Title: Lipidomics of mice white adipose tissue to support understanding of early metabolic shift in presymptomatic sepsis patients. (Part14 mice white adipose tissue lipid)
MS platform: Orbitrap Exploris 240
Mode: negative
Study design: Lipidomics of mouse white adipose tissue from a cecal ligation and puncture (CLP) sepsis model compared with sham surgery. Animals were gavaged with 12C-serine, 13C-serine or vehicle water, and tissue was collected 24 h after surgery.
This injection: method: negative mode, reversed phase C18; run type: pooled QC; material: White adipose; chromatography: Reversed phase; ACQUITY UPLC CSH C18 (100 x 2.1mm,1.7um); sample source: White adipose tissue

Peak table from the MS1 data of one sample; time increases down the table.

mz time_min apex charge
1048.012 9.85 2.1e6 1
1046.014 9.85 1.6e6 1
1037.982 9.85 5.4e5 -
880.606 9.85 3.9e5 1
1030.159 9.86 5.9e5 -
1039.981 9.86 3.7e5 -
1063.135 9.87 5.1e5 -
1062.139 9.87 4.3e5 -
1139.154 9.88 6.2e5 1
1088.147 9.90 5.2e5 1
1061.137 9.90 3.9e5 -
1160.054 9.90 3.4e5 1
1134.058 9.90 3.3e5 1
966.109 9.91 1.1e6 1
976.132 9.91 5.0e5 -
958.070 9.92 4.9e5 1
1162.054 9.92 4.3e5 1
221.842 9.92 3.7e5 -
1064.135 9.92 3.5e5 1
956.071 9.92 3.5e5 1
1198.029 9.93 4.2e5 1
724.309 9.93 3.9e5 1
219.845 9.97 5.8e5 -
205.840 9.97 3.4e5 -
748.528 10.00 6.3e5 1
1082.120 10.01 2.7e6 1
998.093 10.01 4.5e5 -
1053.166 10.03 8.3e5 1
1021.182 10.04 2.8e6 1
1019.182 10.04 2.2e6 1
1097.198 10.04 1.7e6 1
1046.200 10.04 8.2e5 1
1006.119 10.04 6.4e5 1
1088.124 10.05 5.8e5 1
945.183 10.06 5.1e5 1
997.094 10.06 3.7e5 -
943.186 10.08 4.3e5 1
817.157 10.09 1.6e6 -
1075.092 10.09 1.4e6 1
819.156 10.09 1.1e6 1
1137.064 10.09 6.5e5 1
728.108 10.09 4.9e5 -
641.107 10.09 4.7e5 1
1090.057 10.09 4.5e5 1
729.108 10.09 4.0e5 1
724.529 10.09 3.9e5 1
1093.059 10.10 6.5e5 -
1136.063 10.10 5.2e5 -
882.553 10.10 3.7e5 -
863.162 10.10 3.7e5 1
940.161 10.10 3.6e5 1
1036.117 10.12 2.1e6 1
898.578 10.12 2.0e6 1
1012.204 10.12 1.7e6 -
1102.087 10.12 1.7e6 1
1072.094 10.12 1.7e6 1
1100.088 10.12 1.5e6 1
960.549 10.12 1.2e6 1
1030.184 10.12 8.0e5 1
727.107 10.12 7.7e5 -
1127.168 10.12 6.5e5 1
820.563 10.12 6.4e5 1
1110.121 10.12 6.4e5 1
1077.091 10.12 4.8e5 1
1082.182 10.12 4.5e5 -
686.512 10.12 4.4e5 1
849.110 10.12 3.6e5 1
922.150 10.13 7.6e5 1
1092.057 10.13 7.1e5 -
1028.535 10.13 5.8e5 -
939.161 10.13 4.5e5 -
1001.172 10.14 1.2e6 1
966.564 10.14 5.1e5 1
1007.167 10.15 2.1e6 1
1015.197 10.15 4.7e5 1
1094.057 10.15 4.3e5 -
808.101 10.15 3.7e5 -
1105.080 10.15 3.6e5 1
1079.189 10.17 1.1e6 1
921.150 10.17 8.3e5 -
1083.186 10.18 3.4e5 1
801.126 10.19 4.0e5 -
802.127 10.21 3.5e5 -
784.511 10.22 4.6e5 1
1187.135 10.23 3.4e5 -
760.353 10.24 4.7e5 -
953.122 10.25 3.4e6 1
1206.060 10.25 5.5e5 1
751.458 10.25 3.5e5 1
935.111 10.26 1.5e6 -
1063.136 10.26 9.3e5 1
750.325 10.26 9.1e5 1
1090.156 10.26 8.1e5 1
1062.138 10.26 7.2e5 -
856.606 10.26 6.6e5 1
679.496 10.26 5.4e5 1
937.111 10.27 1.5e6 -
1139.153 10.27 9.2e5 1
1061.138 10.27 6.7e5 -
1188.137 10.27 4.3e5 1
1198.029 10.29 5.0e5 1
936.111 10.31 1.6e6 -
938.109 10.31 1.3e6 1
928.080 10.31 7.3e5 1
926.081 10.31 6.3e5 1
917.185 10.32 8.4e5 1
1006.122 10.33 1.0e6 1
943.184 10.33 4.5e5 -
996.082 10.34 8.4e5 1
1120.135 10.34 7.2e5 -
945.182 10.34 4.9e5 1
1129.177 10.34 3.8e5 -
1013.089 10.34 3.4e5 -
1124.170 10.35 2.8e6 1
999.081 10.35 4.1e5 1
972.201 10.35 3.3e5 -
995.078 10.36 6.3e5 -
944.185 10.36 3.5e5 -
288.936 10.37 3.3e5 -
891.197 10.38 1.1e6 -
971.179 10.39 4.0e5 -
1014.090 10.39 3.6e5 -
789.613 10.39 3.5e5 -
1145.198 10.39 3.3e5 -
461.116 10.40 3.7e6 1
889.197 10.40 1.3e6 -
789.144 10.40 1.2e6 -
728.108 10.42 3.0e6 1
1011.200 10.42 1.7e6 -
1080.172 10.42 9.5e5 -
1145.088 10.42 9.1e5 1
671.099 10.42 9.1e5 1
1082.171 10.42 7.4e5 -
1044.174 10.42 7.1e5 -
1133.130 10.42 6.5e5 -
1059.231 10.42 6.3e5 -
1132.130 10.42 4.8e5 -
1235.146 10.42 3.3e5 -
1025.367 10.43 1.6e6 -
805.195 10.43 6.7e5 -
1069.144 10.43 5.1e5 -
1138.244 10.43 4.9e5 -
1253.066 10.43 4.8e5 -
1047.170 10.43 3.3e5 -
1050.251 10.44 1.1e6 -
890.197 10.44 1.0e6 -
730.177 10.44 9.6e5 -
790.145 10.44 7.5e5 1
1166.121 10.44 7.3e5 1
835.529 10.44 6.0e5 -
892.192 10.44 5.4e5 -
1094.240 10.45 2.7e6 -
1093.239 10.45 2.4e6 -
1054.247 10.45 1.9e6 -
507.121 10.45 1.3e6 1
317.072 10.45 7.8e5 -
1045.171 10.45 7.8e5 -
1079.170 10.45 7.7e5 -
1060.232 10.45 5.7e5 -
1236.145 10.45 5.5e5 -
257.067 10.45 4.4e5 -
227.495 10.45 4.3e5 -
673.098 10.45 4.1e5 -
1252.068 10.45 3.4e5 -
767.497 10.45 3.3e5 -
298.047 10.46 2.4e6 -
203.087 10.46 2.3e6 -
743.542 10.46 1.5e6 1
803.196 10.46 1.4e6 1
203.074 10.46 9.8e5 -
818.591 10.46 5.9e5 -
256.318 10.46 5.8e5 -
1101.211 10.46 4.4e5 -
1025.514 10.46 3.9e5 -
834.526 10.47 1.3e6 -
896.496 10.47 1.0e6 1
1164.121 10.47 9.8e5 -
1043.173 10.47 9.0e5 -
1131.128 10.47 8.4e5 -
731.176 10.47 6.2e5 -
1129.113 10.47 6.1e5 -
256.817 10.47 5.8e5 -
1139.239 10.47 5.5e5 1
1031.145 10.47 4.4e5 -
806.195 10.47 4.1e5 -
1137.247 10.47 3.6e5 -
1108.176 10.47 3.5e5 -
299.043 10.48 1.6e6 -
1026.439 10.48 7.6e5 -
201.071 10.48 6.5e5 -
256.568 10.48 6.1e5 -
964.483 10.48 5.9e5 -
1061.231 10.48 5.3e5 -
391.092 10.48 4.9e5 -
743.182 10.48 4.5e5 -
1055.246 10.49 1.2e6 1
1237.145 10.49 5.6e5 -
1046.172 10.49 5.1e5 -
902.513 10.49 5.0e5 -
315.057 10.49 4.7e5 -
